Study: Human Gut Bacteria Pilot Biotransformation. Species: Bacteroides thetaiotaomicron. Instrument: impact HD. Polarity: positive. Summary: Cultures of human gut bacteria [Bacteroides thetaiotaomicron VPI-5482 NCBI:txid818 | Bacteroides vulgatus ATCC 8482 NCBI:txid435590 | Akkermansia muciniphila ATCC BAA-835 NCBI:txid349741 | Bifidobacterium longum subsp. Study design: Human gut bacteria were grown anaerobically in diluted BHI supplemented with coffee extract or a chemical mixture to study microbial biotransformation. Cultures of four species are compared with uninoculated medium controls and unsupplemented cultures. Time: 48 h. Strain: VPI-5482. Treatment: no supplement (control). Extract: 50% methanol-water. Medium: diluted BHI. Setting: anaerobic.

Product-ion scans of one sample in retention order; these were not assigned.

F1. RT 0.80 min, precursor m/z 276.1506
- +++, >40%: 136.035
- ++, 10-40%: 91.003	116.026	119.005	120.037	175.053	259.122
- +, <10%: 70.007	84.028	110.025	112.031	112.988	118.021	129.061	130.024	168.056	186.097	231.125

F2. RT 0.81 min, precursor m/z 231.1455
- +++, >40%: 70.007	72.024	86.044
- ++, 10-40%: 116.026
- +, <10%: 69.012	71.010	87.048	117.030	132.061	150.930

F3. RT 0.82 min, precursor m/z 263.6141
- +++, >40%: 110.025
- ++, 10-40%: 83.991	143.079	227.089
- +, <10%: 86.044	102.007	111.028	120.037	138.026	141.027	156.041	166.026	181.077	209.075	223.129	228.092	234.100	251.127

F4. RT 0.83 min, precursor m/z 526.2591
- +++, >40%: 110.025	227.089
- ++, 10-40%: 86.044	187.040	209.075	228.092	341.203	437.207	508.247	526.259
- +, <10%: 111.028	156.041	188.040	244.144	279.047	391.200	409.212	419.195

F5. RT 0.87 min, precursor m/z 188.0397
- +++, >40%: 115.009	118.021	143.034
- ++, 10-40%: 91.003	117.014	142.027	144.041	146.022	170.026
- +, <10%: 103.005	116.014	119.024	127.013	145.045	147.025	155.024

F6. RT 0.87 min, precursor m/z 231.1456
- +++, >40%: 70.007	86.044	116.026
- ++, 10-40%: 72.023
- +, <10%: 83.991	87.046	117.029	118.042

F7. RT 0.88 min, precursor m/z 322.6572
- +++, >40%: 86.007	86.044	143.079	175.086
- ++, 10-40%: 116.026	143.043	158.057	159.042	171.043	187.040	269.105	300.102	304.146
- +, <10%: 102.006	115.042	144.082	227.078	238.097

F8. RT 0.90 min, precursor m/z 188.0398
- +++, >40%: 115.009	118.021	143.034
- ++, 10-40%: 91.003	117.014	142.026	144.041	146.022	170.027
- +, <10%: 116.015	119.024	128.008	141.020	145.044	147.025	155.023

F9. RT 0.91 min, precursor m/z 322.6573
- +++, >40%: 86.007	86.044	143.079	175.086
- ++, 10-40%: 116.026	143.043	158.057	159.042	171.043	187.041	269.104	300.102	304.146
- +, <10%: 115.042	120.037	141.026	144.082	238.097

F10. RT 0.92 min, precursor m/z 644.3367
- +++, >40%: 644.337
- ++, 10-40%: 175.086	414.227	457.198
- +, <10%: 143.079	155.046	171.043	187.076	244.105	272.105	300.102	317.130	344.146	414.190	415.228	417.178	458.202	474.226

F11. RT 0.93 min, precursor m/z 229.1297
- +++, >40%: 86.043	116.026
- ++, 10-40%: 70.007	83.991
- +, <10%: 69.012	71.011	72.024	87.047	113.061	117.030	141.064	183.083

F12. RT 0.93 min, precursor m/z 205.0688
- +++, >40%: 118.021	143.034	144.042	146.022
- ++, 10-40%: 115.009	117.014	130.023	132.040	142.026	159.056	170.027	188.040
- +, <10%: 91.003	119.024	131.028	145.046	147.025	160.040

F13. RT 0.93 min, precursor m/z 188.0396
- +++, >40%: 115.009	118.021	143.034
- ++, 10-40%: 91.003	117.014	142.026	144.041	146.022
- +, <10%: 103.005	116.015	119.024	128.007	141.017	145.044	147.026	155.023	170.026	188.039

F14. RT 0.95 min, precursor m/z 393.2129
- +++, >40%: 230.114	309.165
- ++, 10-40%: 86.007	86.044	120.037	129.061	164.072	189.056	196.104	212.101	310.168	339.177	357.190
- +, <10%: 128.064	177.069	194.087	231.117	307.147

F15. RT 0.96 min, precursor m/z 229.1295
- +++, >40%: 86.044	116.026
- ++, 10-40%: 70.007
- +, <10%: 72.023	83.991	87.048	117.029	183.081

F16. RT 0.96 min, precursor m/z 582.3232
- +++, >40%: 129.060	215.112	582.324
- ++, 10-40%: 240.111
- +, <10%: 70.007	84.028	129.024	130.064	212.076	216.115	240.075	241.114	343.221	351.155	368.182	454.224	465.240	564.312

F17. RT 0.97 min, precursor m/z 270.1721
- +++, >40%: 183.118	211.117
- ++, 10-40%: 98.011	138.088	141.063	166.088	212.120	270.173
- +, <10%: 86.044	110.014	113.061	148.934	150.931	166.948	184.121	192.931	210.945	253.145

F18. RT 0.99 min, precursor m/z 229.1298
- +++, >40%: 86.044	116.026
- ++, 10-40%: 70.007
- +, <10%: 83.991	87.046	117.029

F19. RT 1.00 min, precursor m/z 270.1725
- +++, >40%: 183.118	211.117
- ++, 10-40%: 98.011	138.088	141.063	166.088	212.121	270.172
- +, <10%: 86.044	110.014	113.062	148.934	166.948	184.121	192.932	195.083	210.945	253.144

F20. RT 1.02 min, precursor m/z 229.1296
- +++, >40%: 86.044	116.026
- ++, 10-40%: 70.007
- +, <10%: 69.011	71.010	83.991	117.029

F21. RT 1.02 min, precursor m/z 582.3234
- +++, >40%: 129.060	215.113	582.324
- ++, 10-40%: 240.111	351.154
- +, <10%: 70.007	84.028	129.024	130.064	212.076	216.116	240.076	241.114	343.220	368.181	414.227	465.240	466.243

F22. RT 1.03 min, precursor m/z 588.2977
- +++, >40%: 187.077	202.054	285.101	303.113
- ++, 10-40%: 257.101	259.083	268.073	286.089	304.110	384.178	402.189
- +, <10%: 188.080	198.058	275.116	356.181	357.167	375.178	385.172

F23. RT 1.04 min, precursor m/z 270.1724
- +++, >40%: 183.118	211.117
- ++, 10-40%: 98.011	141.063	148.934	166.089	166.949	192.932	210.945	270.172
- +, <10%: 86.044	113.062	129.060	138.088	150.915	184.122	195.920	212.120

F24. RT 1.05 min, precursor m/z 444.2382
- +++, >40%: 147.038	230.089	244.106
- ++, 10-40%: 70.007	86.044	130.008	173.095	213.060	227.078	245.109
- +, <10%: 129.060	133.020	148.041	171.043	174.099	185.061	185.134	231.092

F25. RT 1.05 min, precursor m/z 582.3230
- +++, >40%: 129.060	215.112	582.324
- ++, 10-40%: 240.110	343.221	351.154	414.227
- +, <10%: 70.007	84.027	129.024	130.064	212.075	216.116	240.075	241.113	244.142	368.182	465.239

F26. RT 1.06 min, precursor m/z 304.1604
- +++, >40%: 217.107	245.105
- ++, 10-40%: 86.044	98.011	116.026	120.037	172.078	175.054	200.078	229.130	246.110	304.160
- +, <10%: 70.007	91.003	110.025	129.061	218.111	287.132

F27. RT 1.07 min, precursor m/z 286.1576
- +++, >40%: 70.007	110.025	127.045	229.131
- ++, 10-40%: 84.028	116.026	120.036	128.047	129.060	155.046	212.091
- +, <10%: 86.043	147.025	166.027	173.060	183.120	189.044	230.131

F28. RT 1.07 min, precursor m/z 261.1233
- +++, >40%: 70.007	83.991	86.044	110.025	159.055	182.975	185.963	200.988
- ++, 10-40%: 98.925	102.007	120.037	132.039	132.061	144.042	156.992	167.949	170.026	198.083

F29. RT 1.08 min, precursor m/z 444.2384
- +++, >40%: 147.038	230.089	244.106
- ++, 10-40%: 70.007	86.044	130.008	173.095	185.133	213.060	227.077	245.109
- +, <10%: 129.061	133.019	148.042	169.100	174.098	201.095	231.092

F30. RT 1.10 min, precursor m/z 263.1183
- +++, >40%: 70.007	83.991	86.043	110.025	185.962	200.988
- ++, 10-40%: 120.037	130.024	132.039	144.041	156.991	159.054	167.949	182.976	227.088
- +, <10%: 102.007	138.977	170.027

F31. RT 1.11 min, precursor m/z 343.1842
- +++, >40%: 70.007	127.044	155.045	229.130	239.115	309.129
- ++, 10-40%: 86.044	110.025	125.028	129.061	183.118	184.077	195.046	267.114	310.131
- +, <10%: 156.044	211.117	240.118

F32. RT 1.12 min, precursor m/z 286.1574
- +++, >40%: 70.007	127.044	229.130
- ++, 10-40%: 84.027	86.044	110.025	116.025	155.045
- +, <10%: 72.024	120.038	128.048	129.060	143.080	147.026	154.038	173.059	212.093	230.133

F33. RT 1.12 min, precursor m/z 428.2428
- +++, >40%: 147.038	244.106
- ++, 10-40%: 70.007	130.008	157.098	227.077	245.109
- +, <10%: 83.991	86.044	129.060	148.042	185.097

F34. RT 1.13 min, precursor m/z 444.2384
- +++, >40%: 147.039	230.089	244.107
- ++, 10-40%: 70.007	86.044	130.008	133.019	169.099	173.095	185.134	213.060	227.078
- +, <10%: 116.026	129.060	171.044	197.100	231.092	245.110

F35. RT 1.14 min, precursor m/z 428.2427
- +++, >40%: 147.038	244.106
- ++, 10-40%: 70.007	86.043	130.009	157.097	227.078	245.109
- +, <10%: 110.024	129.061	148.042	185.099

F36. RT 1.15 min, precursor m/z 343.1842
- +++, >40%: 70.007	127.045	155.045	239.116	309.128
- ++, 10-40%: 84.028	86.043	110.025	125.028	129.061	183.118	229.130	267.113
- +, <10%: 156.044	183.082	240.117	263.120	310.133

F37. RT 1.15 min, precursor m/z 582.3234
- +++, >40%: 129.060	215.112	582.324
- ++, 10-40%: 240.111
- +, <10%: 84.027	129.024	130.064	167.047	195.047	212.075	216.116	240.074	241.115	343.219	351.154	368.181	465.241	484.240

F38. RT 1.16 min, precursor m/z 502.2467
- +++, >40%: 143.079	187.077	225.062
- ++, 10-40%: 86.007	86.043	127.045	129.060	155.045	171.043	171.079	197.064	199.043	203.110	254.092	284.142	300.103	367.187	373.197

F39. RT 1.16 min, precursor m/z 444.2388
- +++, >40%: 147.038	230.089	244.106
- ++, 10-40%: 70.007	86.043	116.026	129.061	130.008	133.020	169.099	173.095	185.134	197.099	213.060	227.078	231.092	245.109
- +, <10%: 185.098

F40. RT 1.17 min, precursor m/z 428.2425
- +++, >40%: 147.038	244.107
- ++, 10-40%: 70.007	86.044	130.008	157.097	227.078	245.109
- +, <10%: 110.025	115.042	129.061	148.041	155.044	185.097

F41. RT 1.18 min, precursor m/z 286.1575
- +++, >40%: 70.007	110.025	127.044	229.131
- ++, 10-40%: 72.024	84.027	86.044	116.026	120.038	129.061	143.078	155.046	173.059	212.092
- +, <10%: 118.041	128.029	183.118	230.131

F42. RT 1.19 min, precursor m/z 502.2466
- +++, >40%: 143.079	187.076	225.062
- ++, 10-40%: 70.008	86.007	86.044	129.060	143.042	155.045	171.043	171.079	188.081	189.056	199.042	215.077	367.187	373.198
- +, <10%: 127.044

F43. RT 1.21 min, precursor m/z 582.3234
- +++, >40%: 129.060	215.112	582.323
- ++, 10-40%: 240.111	343.222	351.154
- +, <10%: 70.007	84.028	129.024	130.064	155.045	167.047	195.047	216.115	240.073	368.181	414.226	465.241

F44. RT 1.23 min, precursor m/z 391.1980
- +++, >40%: 230.114
- ++, 10-40%: 116.026	120.037	164.072	212.101	231.118	307.149	355.174
- +, <10%: 70.007	86.044	110.025	129.061	189.056	229.130	244.144	248.127	308.152	373.187

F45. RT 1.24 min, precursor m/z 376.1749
- +++, >40%: 70.007	116.026	136.035	167.047	185.061	233.104
- ++, 10-40%: 83.991	102.007	104.005	110.025	129.061	233.072	234.107	279.115
- +, <10%: 137.037	171.044	261.102	312.175

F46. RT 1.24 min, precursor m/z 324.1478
- +++, >40%: 272.116
- ++, 10-40%: 70.007	110.025	120.037	200.121	213.060	213.096	273.117
- +, <10%: 86.044	112.041	129.061	166.053	178.059	183.118	195.055	210.062	229.130	255.088

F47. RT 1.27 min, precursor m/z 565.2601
- +++, >40%: 185.061	331.147
- ++, 10-40%: 70.007	136.035	145.022	157.061	207.084	234.084	332.150
- +, <10%: 147.039	167.048	224.077	235.085	242.091	244.070	260.105	313.135	494.219

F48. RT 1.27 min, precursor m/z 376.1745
- +++, >40%: 70.007	116.026	136.036	167.047	185.061	233.105
- ++, 10-40%: 102.006	104.006	120.037	129.060	140.031	143.043	171.042	233.071	234.106	261.101	279.115	312.175

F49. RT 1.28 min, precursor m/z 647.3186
- +++, >40%: 583.318	647.319
- ++, 10-40%: 229.129	244.114	272.117	566.292	584.320
- +, <10%: 227.088	255.086	318.114	470.230	534.231	556.295	567.291	585.322	630.299	644.331	645.327

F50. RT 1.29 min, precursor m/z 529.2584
- +++, >40%: 155.045	284.106	373.161
- ++, 10-40%: 70.007	127.044	129.060	159.041	187.040	187.077	201.058	219.071	244.106	256.107	276.100	374.164
- +, <10%: 171.043	355.151	527.290

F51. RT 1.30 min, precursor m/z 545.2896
- +++, >40%: 215.112	230.089
- ++, 10-40%: 119.037	171.043	195.047	216.115	316.170	331.147
- +, <10%: 70.007	129.061	153.066	171.080	199.079	202.090	213.060	231.091	298.158	375.139

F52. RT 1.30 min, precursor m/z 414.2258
- +++, >40%: 147.038	244.106
- ++, 10-40%: 70.007	130.008	143.079	227.078	245.110
- +, <10%: 86.043	102.007	115.041	120.037	127.043	129.060	131.011	148.041	155.045	171.081	197.945

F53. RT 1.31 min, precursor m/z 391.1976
- +++, >40%: 230.114
- ++, 10-40%: 116.026	212.101	231.118	307.149	355.174
- +, <10%: 86.043	120.036	128.065	129.061	164.072	216.097	229.130	242.079	248.127	308.152	309.165	373.188

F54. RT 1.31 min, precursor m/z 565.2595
- +++, >40%: 185.061	331.146
- ++, 10-40%: 70.007	136.036	157.061	207.085	234.085	332.150
- +, <10%: 129.060	145.022	147.039	167.048	171.043	224.078	235.084	242.089	245.054	313.134

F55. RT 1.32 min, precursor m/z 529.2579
- +++, >40%: 155.045	284.104	373.160
- ++, 10-40%: 70.008	127.045	129.060	187.040	187.077	201.058	219.072	244.106	256.107	276.100	374.163	527.289
- +, <10%: 159.041	285.108	355.149

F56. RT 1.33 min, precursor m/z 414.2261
- +++, >40%: 147.038	244.107
- ++, 10-40%: 70.007	130.008	143.079	227.077	245.110
- +, <10%: 86.044	115.041	129.061	148.042	155.044	171.078	198.095	246.110

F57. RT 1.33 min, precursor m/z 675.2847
- +++, >40%: 332.131
- ++, 10-40%: 185.061	235.068	245.054	333.134
- +, <10%: 70.007	157.061	199.043	217.056	227.041	244.107	246.058	298.123	314.118	334.136	344.132	431.206	675.284

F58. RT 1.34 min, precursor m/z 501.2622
- +++, >40%: 171.043	373.198
- ++, 10-40%: 86.008	86.044	129.060	143.043	143.080	171.080	203.111	256.144	284.142	299.118
- +, <10%: 133.020	172.046	187.077	225.062	240.110	374.200

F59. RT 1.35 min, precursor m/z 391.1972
- +++, >40%: 230.114
- ++, 10-40%: 150.054	164.072	212.102	216.097	307.149	309.165	355.174
- +, <10%: 116.026	129.061	182.086	198.084	229.130	231.119	248.127	308.153	339.178	357.191

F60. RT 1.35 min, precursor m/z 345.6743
- +++, >40%: 70.007	86.043	127.045	129.060	143.079	147.074	155.045	167.047	169.099	173.095	192.931	210.945	212.074	229.094	229.130	239.114	262.118	309.127

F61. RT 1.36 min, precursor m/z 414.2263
- +++, >40%: 147.038	244.106
- ++, 10-40%: 70.007	130.008	143.079	227.078	245.109
- +, <10%: 86.044	129.062	144.083	148.042

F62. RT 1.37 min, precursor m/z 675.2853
- +++, >40%: 332.131
- ++, 10-40%: 185.061	235.069	245.055	333.135
- +, <10%: 70.007	157.061	199.042	217.055	227.040	244.106	246.058	266.105	314.119	344.131	408.226	431.209	436.223

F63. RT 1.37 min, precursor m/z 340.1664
- +++, >40%: 110.025	155.057	266.104	305.120	323.132
- ++, 10-40%: 70.008	86.044	120.037	130.008	147.039	186.057	227.078	244.106	249.077	267.109	287.108	288.090	324.134

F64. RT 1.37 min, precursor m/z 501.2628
- +++, >40%: 171.043	373.198
- ++, 10-40%: 86.007	86.044	129.060	143.043	143.079	171.079	187.078	203.111	244.070	256.144	284.143	299.120
- +, <10%: 133.020	172.046	303.069	374.200

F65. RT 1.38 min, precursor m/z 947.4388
- +++, >40%: 731.325	947.439
- ++, 10-40%: 369.168	387.176	603.301	604.301	695.303	713.313	714.316	732.326
- +, <10%: 199.079	217.092	268.109	345.127	543.237	630.272	703.329	733.335

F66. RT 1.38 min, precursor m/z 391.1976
- +++, >40%: 230.114
- ++, 10-40%: 150.054	164.072	198.084	212.101	216.096	231.117	307.149	309.164	355.175
- +, <10%: 116.026	180.070	182.086	229.130	248.127	339.176	357.190	373.187

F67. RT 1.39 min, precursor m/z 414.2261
- +++, >40%: 147.038	244.106
- ++, 10-40%: 70.007	86.044	130.008	143.079	227.078	245.109
- +, <10%: 115.041	127.044	129.060	148.041	155.045	198.096

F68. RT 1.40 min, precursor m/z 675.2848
- +++, >40%: 332.131
- ++, 10-40%: 185.061	235.068	245.054	333.134
- +, <10%: 70.007	157.061	217.055	227.041	244.107	266.103	314.118	323.132	344.133	408.230	431.205	436.223	675.286

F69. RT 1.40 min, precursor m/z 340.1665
- +++, >40%: 110.025	120.037	155.056	266.104	305.120	323.132
- ++, 10-40%: 70.007	86.044	130.008	147.038	177.070	186.056	227.078	244.107	249.077	267.109	288.090	324.133

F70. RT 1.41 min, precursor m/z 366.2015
- +++, >40%: 110.025	178.101	223.130
- ++, 10-40%: 251.128	269.142
- +, <10%: 111.028	116.026	120.037	136.035	138.026	156.041	166.027	179.105	206.102	209.112	220.083	224.132	237.111

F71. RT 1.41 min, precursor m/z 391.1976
- +++, >40%: 230.114
- ++, 10-40%: 150.054	164.072	198.083	212.101	216.096	231.118	307.149	309.165	355.174
- +, <10%: 116.025	180.070	182.087	229.131	242.079	248.128	339.178	357.188

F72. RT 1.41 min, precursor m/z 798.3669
- +++, >40%: 454.223	798.368
- ++, 10-40%: 155.045	357.165	442.186	455.226	511.246	612.265	612.293
- +, <10%: 127.045	244.105	268.110	284.105	325.135	424.177	512.250	613.266	780.358

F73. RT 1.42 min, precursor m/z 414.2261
- +++, >40%: 147.039	244.106
- ++, 10-40%: 70.007	86.044	130.008	143.079	227.077	245.108
- +, <10%: 84.027	115.041	127.045	129.061	148.042	155.045	171.042	198.095	203.074	215.959

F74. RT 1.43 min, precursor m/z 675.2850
- +++, >40%: 332.131
- ++, 10-40%: 185.060	235.069	245.054	333.135
- +, <10%: 70.007	157.061	199.042	217.056	227.040	244.106	266.103	298.121	314.119	334.137	344.132	431.207	436.220
